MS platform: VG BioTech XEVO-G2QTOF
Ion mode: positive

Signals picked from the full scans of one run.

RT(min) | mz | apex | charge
10.94 | 249.256 | 5.1e2 | -
10.94 | 547.357 | 5.0e2 | -
10.94 | 382.250 | 4.2e2 | -
10.94 | 167.107 | 3.6e2 | -
10.94 | 466.409 | 3.6e2 | -
10.94 | 221.156 | 3.2e2 | -
10.94 | 251.186 | 3.1e2 | -
10.94 | 341.210 | 2.4e2 | -
10.94 | 352.328 | 2.0e2 | -
10.94 | 233.149 | 1.8e2 | -
10.94 | 291.200 | 1.6e2 | -
10.94 | 381.351 | 1.2e2 | -
10.94 | 655.385 | 1.2e2 | -
10.96 | 333.303 | 5.6e2 | -
10.96 | 421.351 | 5.0e2 | 1
10.96 | 268.083 | 4.9e2 | -
10.96 | 110.020 | 4.4e2 | -
10.96 | 315.194 | 3.6e2 | -
10.96 | 570.458 | 3.6e2 | -
10.96 | 615.414 | 2.9e2 | -
10.96 | 163.112 | 2.9e2 | -
10.96 | 207.163 | 2.9e2 | -
10.96 | 365.249 | 2.8e2 | -
10.96 | 299.202 | 2.1e2 | -
10.96 | 158.154 | 2.0e2 | -
10.96 | 466.392 | 1.9e2 | -
10.96 | 416.280 | 1.6e2 | -
10.96 | 225.148 | 1.4e2 | -
10.96 | 100.075 | 1.4e2 | -
10.96 | 195.119 | 1.3e2 | -
10.97 | 102.126 | 4.1e2 | -
10.97 | 333.299 | 4.0e2 | -
10.97 | 679.442 | 3.7e2 | -
10.97 | 317.209 | 3.7e2 | -
10.97 | 898.633 | 3.5e2 | -
10.97 | 295.227 | 3.4e2 | -
10.97 | 321.212 | 2.8e2 | -
10.97 | 465.388 | 2.2e2 | -
10.97 | 548.368 | 2.2e2 | -
10.98 | 482.412 | 4.8e2 | -
10.98 | 449.320 | 3.4e2 | -
10.98 | 371.258 | 3.4e2 | -
10.98 | 153.124 | 2.7e2 | -
10.98 | 549.171 | 2.6e2 | -
10.98 | 316.198 | 2.3e2 | -
10.98 | 207.156 | 2.0e2 | -
10.98 | 170.094 | 2.0e2 | -
10.98 | 547.383 | 1.6e2 | -
10.98 | 325.206 | 1.4e2 | -
10.98 | 711.364 | 1.3e2 | -
10.98 | 239.144 | 1.3e2 | -
11.01 | 268.079 | 3.2e2 | -
11.01 | 279.160 | 2.0e2 | -
11.01 | 394.358 | 1.6e2 | -
11.03 | 710.200 | 5.1e2 | -
11.03 | 171.152 | 4.4e2 | -
11.03 | 614.484 | 2.4e2 | -
11.03 | 335.195 | 2.2e2 | -
11.03 | 184.988 | 2.0e2 | -
11.04 | 146.981 | 5.7e2 | -
11.04 | 693.172 | 4.3e2 | -
11.04 | 609.300 | 2.7e2 | -
11.04 | 441.266 | 2.1e2 | -
11.04 | 185.119 | 1.8e2 | -
11.04 | 449.102 | 1.6e2 | -
11.04 | 242.289 | 1.2e2 | -
11.05 | 459.311 | 4.5e2 | -
11.05 | 293.211 | 2.6e2 | -
11.05 | 177.053 | 2.1e2 | -
11.05 | 309.223 | 1.8e2 | -
11.05 | 241.161 | 1.7e2 | -
11.05 | 169.085 | 1.5e2 | -
11.07 | 202.178 | 3.7e2 | -
11.07 | 209.153 | 1.7e2 | -
11.07 | 100.076 | 1.6e2 | -
11.07 | 425.163 | 1.4e2 | -
11.07 | 114.092 | 1.3e2 | -
11.08 | 391.283 | 4.2e2 | -
11.08 | 600.414 | 3.0e2 | -
11.08 | 315.200 | 2.0e2 | -
11.08 | 198.148 | 1.8e2 | -
11.08 | 511.263 | 1.4e2 | -
11.08 | 182.982 | 1.3e2 | -
11.09 | 236.139 | 2.9e2 | -
11.09 | 151.094 | 2.4e2 | -
11.09 | 315.255 | 2.0e2 | -
11.09 | 277.211 | 1.4e2 | -
11.09 | 655.376 | 1.4e2 | -
11.09 | 309.207 | 1.4e2 | -
11.09 | 612.318 | 1.3e2 | -
11.09 | 145.985 | 1.2e2 | -
11.11 | 149.027 | 2.1e2 | -
11.14 | 103.955 | 2.7e2 | -
11.15 | 911.653 | 3.8e2 | -
11.15 | 525.230 | 3.6e2 | -
11.15 | 187.126 | 2.5e2 | -
11.15 | 189.961 | 2.3e2 | -
11.15 | 449.112 | 1.6e2 | -
11.15 | 155.107 | 1.4e2 | -
11.15 | 179.070 | 1.4e2 | -
11.15 | 625.324 | 1.2e2 | -
11.16 | 235.181 | 4.4e2 | -
11.16 | 136.021 | 3.5e2 | -
11.16 | 142.098 | 3.1e2 | -
11.16 | 60.045 | 2.0e2 | -
11.16 | 235.133 | 1.9e2 | -
11.16 | 415.286 | 1.7e2 | -
11.16 | 242.279 | 1.3e2 | -
11.16 | 284.337 | 1.3e2 | -
11.17 | 128.109 | 2.7e2 | -
11.17 | 607.296 | 1.6e2 | -
11.18 | 200.164 | 2.2e2 | -
11.18 | 151.099 | 2.1e2 | -
11.18 | 825.540 | 1.9e2 | -
11.18 | 355.415 | 1.7e2 | -
11.18 | 231.104 | 1.4e2 | -
11.18 | 723.462 | 1.3e2 | -
11.20 | 270.286 | 1.9e2 | -
11.20 | 279.098 | 1.9e2 | -
11.20 | 186.980 | 1.4e2 | -
11.20 | 195.125 | 1.3e2 | -
11.20 | 89.061 | 1.2e2 | -
11.21 | 594.269 | 4.4e2 | -
11.21 | 354.404 | 4.2e2 | -
11.21 | 112.086 | 3.6e2 | -
11.21 | 693.452 | 1.6e2 | -
11.21 | 504.292 | 1.5e2 | -
11.21 | 241.164 | 1.3e2 | -
11.22 | 949.614 | 3.7e2 | -
11.22 | 182.188 | 3.1e2 | -
11.22 | 202.175 | 3.0e2 | -
11.22 | 256.267 | 3.0e2 | -
11.22 | 251.182 | 2.2e2 | -
11.22 | 584.483 | 2.1e2 | -
11.22 | 415.195 | 1.6e2 | -
11.23 | 181.125 | 4.4e2 | -
11.23 | 600.411 | 3.0e2 | -
11.23 | 540.449 | 1.8e2 | -
11.24 | 299.200 | 4.1e2 | -
11.24 | 281.250 | 3.0e2 | -
11.24 | 270.275 | 3.0e2 | -
11.24 | 661.412 | 2.8e2 | -
11.24 | 184.984 | 2.4e2 | -
11.24 | 181.116 | 2.4e2 | -
11.24 | 517.348 | 2.3e2 | -
11.24 | 496.424 | 2.1e2 | -
11.24 | 561.380 | 2.0e2 | -
11.24 | 170.101 | 2.0e2 | -
11.24 | 88.075 | 1.2e2 | -
11.24 | 105.954 | 1.2e2 | -
11.27 | 142.095 | 3.1e2 | -
11.27 | 102.072 | 2.2e2 | -
11.27 | 781.509 | 2.0e2 | -
11.27 | 226.179 | 1.9e2 | -
11.27 | 191.957 | 1.6e2 | -
11.27 | 459.305 | 1.2e2 | -
11.28 | 339.353 | 2.6e2 | -
11.28 | 102.076 | 2.0e2 | -
11.28 | 102.091 | 1.9e2 | -
11.28 | 566.146 | 1.4e2 | -
11.28 | 333.166 | 1.3e2 | -
11.30 | 284.331 | 2.9e2 | -
11.30 | 234.961 | 1.9e2 | -
11.31 | 349.178 | 3.3e2 | 1
11.31 | 423.301 | 3.0e2 | -
11.31 | 593.287 | 1.2e2 | -
11.32 | 335.196 | 3.7e2 | -
11.32 | 649.126 | 2.9e2 | -
11.32 | 233.075 | 2.6e2 | -
11.32 | 479.279 | 2.5e2 | -
11.32 | 413.183 | 1.5e2 | -
11.32 | 236.958 | 1.3e2 | -
11.33 | 236.148 | 2.5e2 | -
11.33 | 181.125 | 2.1e2 | -
11.34 | 181.120 | 2.8e2 | -
11.34 | 309.225 | 1.6e2 | -
11.34 | 279.104 | 1.4e2 | -
11.35 | 289.141 | 5.1e2 | -
11.35 | 565.164 | 2.3e2 | -
11.35 | 399.191 | 2.2e2 | -
11.35 | 231.096 | 1.8e2 | -
11.35 | 135.079 | 1.3e2 | -
11.36 | 254.153 | 3.8e2 | -
11.36 | 365.173 | 3.5e2 | -
11.36 | 381.165 | 3.1e2 | -
11.36 | 251.184 | 2.6e2 | -
11.36 | 479.309 | 1.8e2 | -
11.36 | 281.249 | 1.5e2 | -
11.36 | 415.191 | 1.4e2 | -
11.36 | 275.131 | 1.3e2 | -
11.36 | 527.237 | 1.2e2 | -
11.37 | 128.107 | 4.6e2 | -
11.37 | 202.185 | 3.6e2 | -
11.37 | 526.226 | 2.7e2 | 1
11.37 | 254.161 | 2.5e2 | -
11.37 | 413.169 | 2.0e2 | -
11.37 | 225.173 | 1.9e2 | -
11.37 | 184.131 | 1.4e2 | -
11.38 | 351.198 | 2.9e2 | -
11.38 | 567.152 | 1.4e2 | -
